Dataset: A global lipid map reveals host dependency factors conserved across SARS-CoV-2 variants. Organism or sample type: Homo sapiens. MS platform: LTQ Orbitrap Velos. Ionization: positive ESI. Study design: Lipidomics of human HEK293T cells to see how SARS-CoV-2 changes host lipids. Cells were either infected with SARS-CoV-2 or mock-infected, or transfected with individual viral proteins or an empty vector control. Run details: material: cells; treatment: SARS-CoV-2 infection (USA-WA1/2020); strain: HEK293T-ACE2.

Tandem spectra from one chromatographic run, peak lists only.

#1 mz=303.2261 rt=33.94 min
102.114 247
131.001 84
145.078 79
179.144 80
203.190 151
211.099 72
217.080 60
221.075 92
246.146 57
253.159 108
257.286 273
274.268 120
285.216 999
286.199 430

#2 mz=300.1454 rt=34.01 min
95.995 63
100.024 109
140.089 77
176.116 84
186.090 129
198.180 179
225.218 132
240.028 143
241.064 300
254.136 242
258.212 281
264.136 70
282.163 518
283.205 999

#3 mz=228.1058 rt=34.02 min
95.118 94
139.164 46
147.980 61
158.097 80
169.019 62
170.066 94
175.109 146
181.930 82
184.125 112
186.828 999
192.141 103
193.228 161
210.179 357
211.115 562

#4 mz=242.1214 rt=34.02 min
81.890 60
99.106 136
115.049 48
122.116 75
140.086 59
152.157 125
159.060 57
164.073 96
181.227 151
183.092 193
200.118 219
214.257 126
224.237 999
225.269 904

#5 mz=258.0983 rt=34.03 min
157.802 8
161.099 9
190.118 8
192.916 9
258.098 999
